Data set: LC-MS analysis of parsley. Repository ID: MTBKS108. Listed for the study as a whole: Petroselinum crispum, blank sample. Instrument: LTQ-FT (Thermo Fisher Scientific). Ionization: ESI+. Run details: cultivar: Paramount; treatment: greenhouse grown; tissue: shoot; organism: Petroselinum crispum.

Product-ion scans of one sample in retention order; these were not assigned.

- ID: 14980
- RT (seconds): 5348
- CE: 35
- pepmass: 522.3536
504.4634=100.0
184.0840=42.4
337.3590=12.0
367.1017=2.2
463.2779=1.8
354.1368=1.6
299.2961=1.4
434.7595=1.4
263.2708=1.1
420.3362=1.1
460.6649=1.0

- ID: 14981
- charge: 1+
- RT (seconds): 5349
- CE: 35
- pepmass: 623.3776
605.4819=100.0
537.4753=36.4
587.5591=31.0
563.1144=28.2
565.2116=24.3
567.1893=22.8
491.3019=21.0
421.1438=19.9
477.3243=17.7
549.4968=16.4
577.3551=15.4
449.4602=14.2
371.3222=13.5
579.4668=12.5
569.5242=11.9
325.8743=11.8
387.4545=11.4
283.2114=11.2
433.2092=11.2
425.2366=11.1
431.4310=11.0
453.3129=10.1

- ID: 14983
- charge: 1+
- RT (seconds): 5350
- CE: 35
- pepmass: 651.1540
271.0515=100.0
519.0661=61.1
565.1475=6.0
475.2150=4.1
433.0403=3.8
633.3409=2.0
403.2361=1.4
313.1439=1.3
501.2194=1.1

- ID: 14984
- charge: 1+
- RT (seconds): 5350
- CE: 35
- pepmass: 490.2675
385.0323=100.0
474.5079=70.0
382.9867=56.1
384.1634=49.4
456.5051=31.5
432.1106=14.9
239.0096=14.8
473.4781=12.2
287.3577=11.5
327.0417=10.8
475.2666=9.7
299.0477=7.9
415.1889=7.8
457.1995=6.9
340.9178=6.5
370.7538=6.0
166.9778=5.8
418.0529=5.6
297.1950=5.1
460.2416=5.1
472.7258=4.7
252.9971=4.6

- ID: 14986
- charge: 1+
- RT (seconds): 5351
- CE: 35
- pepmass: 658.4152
462.4501=100.0
461.6933=51.0
606.2292=33.0
518.5342=23.5
641.3948=20.1
480.2667=19.5
444.4125=14.8
624.1186=10.3
230.0464=8.0
624.7250=6.9
390.1960=6.2
642.3961=6.1
479.4601=5.7
368.6541=5.3
605.5417=5.2
559.5106=3.9
606.8370=3.8
403.0768=3.8
623.0551=3.6
601.5333=3.5
342.2192=3.5
505.3705=3.3

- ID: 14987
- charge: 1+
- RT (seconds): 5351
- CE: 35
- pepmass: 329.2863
311.1896=100.0
253.0711=29.6
250.9543=17.6
255.1626=10.9
297.2248=8.4
283.3207=8.0
174.8924=6.1
293.1512=5.8
298.0410=5.6
249.0679=5.3
229.0402=5.2
269.1664=4.6
157.1082=4.5
197.0856=4.3
181.0149=4.0
177.0270=3.5
309.2250=3.4
137.0411=3.0
287.9898=2.8
201.0496=2.7
312.1927=2.7
183.0757=2.6

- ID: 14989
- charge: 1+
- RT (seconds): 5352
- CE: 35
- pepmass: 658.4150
462.4631=100.0
606.3072=64.1
461.4564=23.4
641.4688=15.1
444.5090=12.7
623.5900=10.4
480.3841=9.8
601.4357=8.3
518.5901=8.3
479.5620=7.9
307.1771=7.1
229.2115=6.3
308.3304=5.9
443.3989=5.4
599.5414=5.4
211.8474=4.7
624.3272=3.9
520.3956=3.6
381.1266=3.6
213.0857=3.4
642.0973=3.4
531.4451=3.4

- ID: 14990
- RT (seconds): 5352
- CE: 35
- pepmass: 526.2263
507.3939=100.0
508.3898=74.1
509.2499=48.2
340.3797=38.4
466.3465=37.5
495.2610=25.1
201.2538=24.2
351.4227=22.1
338.8473=21.4
468.4560=20.8
269.1017=20.5
450.9976=20.4
449.4636=17.7
438.5333=17.2
222.2218=16.5
299.2987=16.5
478.2525=15.0
323.3596=14.4
242.1526=13.2
341.3610=13.1
494.1214=13.1
490.4062=12.3

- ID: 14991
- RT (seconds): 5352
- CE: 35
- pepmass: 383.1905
365.2649=100.0
325.1114=22.1
295.1111=20.8
323.2704=19.3
195.1370=13.6
319.1618=12.4
267.1301=11.6
237.1117=11.3
337.3513=9.7
147.0624=9.0
366.2786=9.0
208.9746=8.6
201.1306=8.3
360.2949=8.3
353.9528=7.8
255.2794=7.6
327.2521=7.3
224.9836=6.8
138.1337=6.5
313.3052=6.3
307.2003=6.1
288.2534=5.5

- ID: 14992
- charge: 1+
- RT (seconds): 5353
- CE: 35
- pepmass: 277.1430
260.1275=100.0
82.9915=43.1
236.1011=34.2
250.3065=26.9
83.9858=21.0
148.0517=19.0
110.1244=16.8
243.1962=15.2
176.1522=14.7
242.3033=11.0
230.2611=10.7
138.1586=8.7
180.0482=8.4
124.1483=8.2
158.9667=7.5
219.1578=7.2
151.1368=6.6
208.1208=6.4
220.2350=6.2
155.9886=6.2
213.8979=6.0
237.1743=5.8

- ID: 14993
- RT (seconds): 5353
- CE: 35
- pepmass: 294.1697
276.2386=100.0
277.1355=51.4
249.2143=38.7
234.1843=10.4
279.0232=9.7
248.1112=9.4
250.0085=8.6
266.3332=7.8
175.1703=6.5
122.0554=6.4
222.1365=5.8
186.1910=5.3
184.1351=5.2
163.0823=4.6
137.9538=4.6
174.0975=4.3
267.0208=4.3
218.8610=4.1
179.9799=3.8
149.1920=3.5
142.0542=2.8
242.8410=2.7

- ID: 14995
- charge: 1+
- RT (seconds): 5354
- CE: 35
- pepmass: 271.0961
202.9904=100.0
152.9782=4.2
253.1940=3.6
229.1265=2.6
215.1182=1.8
242.9837=1.5
145.0581=1.4
225.1912=1.2
211.1508=1.1
